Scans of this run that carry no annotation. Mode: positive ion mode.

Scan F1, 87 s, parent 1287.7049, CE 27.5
91.949 6
91.955 4
94.053 2
119.123 2
143.070 2
143.080 5
161.096 2
192.975 2
267.260 2
400.228 3
577.537 3
643.452 3
663.171 3
769.135 3
1140.369 3
1287.719 100

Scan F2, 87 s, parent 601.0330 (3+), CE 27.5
132.785 16
133.086 100
154.862 18
169.482 18
177.113 39
261.956 23
320.047 23
612.329 29
954.792 33

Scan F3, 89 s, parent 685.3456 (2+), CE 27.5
99.994 3
105.256 3
111.045 4
133.086 27
147.973 6
166.859 3
173.767 3
177.113 7
178.226 3
178.246 3
203.068 3
379.640 3
581.238 3
587.100 4
685.352 31
944.473 3
1331.744 100
1332.736 14

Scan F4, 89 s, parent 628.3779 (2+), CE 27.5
87.045 28
89.060 100
91.951 14
127.270 6
131.071 8
133.086 75
155.071 8
161.797 7
177.114 27
191.453 6
287.146 9
368.682 7
409.227 7
460.143 8
560.262 11
852.926 7
1019.887 8
1133.021 8
1169.984 9

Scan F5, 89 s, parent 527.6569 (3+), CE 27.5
145.757 37
146.828 37
147.115 33
227.579 48
238.548 41
260.081 48
269.570 47
291.062 100
326.540 57
342.138 51
379.312 56
414.710 54
445.105 57
835.638 68
1233.861 73

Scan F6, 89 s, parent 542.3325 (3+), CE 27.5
251.476 61
396.994 100
442.282 87
450.927 72
489.385 78
540.531 86
1087.352 84

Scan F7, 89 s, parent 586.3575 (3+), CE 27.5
132.666 36
133.086 100
205.486 44
298.626 52
430.797 56
1216.716 72

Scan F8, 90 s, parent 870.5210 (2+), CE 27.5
132.206 6
133.086 100
150.168 8
177.112 40
182.019 8
194.008 8
378.780 10
841.895 15
1673.096 15
1700.932 38
1701.921 61

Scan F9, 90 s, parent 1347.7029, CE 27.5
182.844 7
230.755 7
329.688 7
432.040 10
653.461 9
759.853 9
1347.720 100

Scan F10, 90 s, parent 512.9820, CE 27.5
57.018 36
59.079 4
91.949 22
104.107 49
105.111 11
125.055 6
184.074 100
185.077 13
235.091 13
477.187 38

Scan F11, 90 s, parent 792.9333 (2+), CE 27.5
110.732 13
124.580 17
124.720 17
127.168 18
131.070 26
133.086 100
177.113 24
185.996 24
220.742 22
240.722 21
258.938 21
321.131 25
365.159 29
409.185 40
453.212 33
585.288 48
629.318 38
828.013 34
831.255 34
1259.666 51
1303.711 72
1347.712 84
1391.733 62
1444.603 32

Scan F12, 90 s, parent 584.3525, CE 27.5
89.060 100
91.952 68
133.086 49
171.903 33
177.032 25
233.793 28
342.795 32
478.388 29

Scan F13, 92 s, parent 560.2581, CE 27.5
51.080 4
71.952 3
77.013 4
89.060 21
91.952 9
133.087 11
184.073 6
439.991 5
560.264 100

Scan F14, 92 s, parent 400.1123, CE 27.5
51.969 8
55.943 6
91.950 32
97.029 11
125.016 58
158.046 40
175.048 10
176.056 15
179.063 71
191.107 11
205.903 8
206.074 17
207.058 100
209.074 14
220.090 30
224.084 49
238.101 11
266.096 10
304.023 9
328.050 9
364.095 25
382.107 33
400.115 31

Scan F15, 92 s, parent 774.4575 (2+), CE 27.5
111.044 9
113.060 6
133.086 100
151.826 8
177.113 26
213.277 9
221.238 10
327.204 14
927.424 15
969.062 16
1508.848 39
1509.875 22

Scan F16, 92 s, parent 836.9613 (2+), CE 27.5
133.086 100
144.964 19
177.112 27
187.480 24
317.308 29
370.123 35
408.004 31
411.957 28
716.989 33
980.005 35
1005.171 46

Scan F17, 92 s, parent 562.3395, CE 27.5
62.960 36
79.993 38
91.954 100
320.037 40

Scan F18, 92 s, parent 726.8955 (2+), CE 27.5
133.086 100
158.734 41
172.827 34
219.308 34
358.950 41
475.920 43
510.708 39
662.831 40
852.077 41
1220.603 47
1259.656 44

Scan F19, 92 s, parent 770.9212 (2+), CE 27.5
133.087 100
147.604 32
177.113 47
252.345 34
315.263 30
874.500 37
1303.670 53
1347.699 44

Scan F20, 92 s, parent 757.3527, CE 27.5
89.060 59
91.953 60
133.087 20
191.107 26
209.118 23
228.977 23
757.359 100

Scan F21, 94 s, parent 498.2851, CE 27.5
91.948 25
91.953 100
201.176 27
277.182 45
308.826 29

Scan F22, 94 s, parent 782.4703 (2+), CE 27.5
111.044 5
113.060 8
117.455 5
130.755 5
133.086 100
134.089 7
137.060 7
155.071 10
175.096 8
177.112 32
203.853 8
216.841 7
230.067 7
235.091 12
239.427 7
270.294 7
283.177 10
400.309 10
615.752 10
1479.339 10
1509.586 11

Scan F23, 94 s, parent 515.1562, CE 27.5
91.948 50
91.953 100
466.419 49

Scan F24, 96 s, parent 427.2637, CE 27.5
427.268 100

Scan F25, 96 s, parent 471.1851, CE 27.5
70.065 4
120.081 4
146.060 7
161.071 5
219.175 8
235.091 100
237.105 4
471.189 2

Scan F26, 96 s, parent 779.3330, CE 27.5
73.086 5
85.096 6
89.060 9
91.951 11
738.193 6
779.340 100

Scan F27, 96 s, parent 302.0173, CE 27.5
112.100 4
158.060 9
227.118 100
270.124 86

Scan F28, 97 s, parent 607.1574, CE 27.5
91.950 23
128.063 8
152.129 9
283.761 9
316.807 10
607.166 100

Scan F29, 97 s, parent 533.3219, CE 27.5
91.953 100
138.887 34
270.897 40
308.117 34
458.276 40
484.665 43

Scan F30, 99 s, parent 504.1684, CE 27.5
91.950 2
125.016 7
146.061 72
175.087 6
179.062 6
203.118 7
207.058 3
238.099 5
267.081 100
298.123 6
486.264 2
504.173 13

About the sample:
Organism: Mus musculus
Mass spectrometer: Thermo Q Exactive Orbitrap
Run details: treatment: dimethyl fumarate; medium: control diet; material: blood plasma; chromatography: Reversed phase; Thermo Acclaim C30 (150 x 2.1mm,3um); diet: ctrl; sample source: Plasma
Study: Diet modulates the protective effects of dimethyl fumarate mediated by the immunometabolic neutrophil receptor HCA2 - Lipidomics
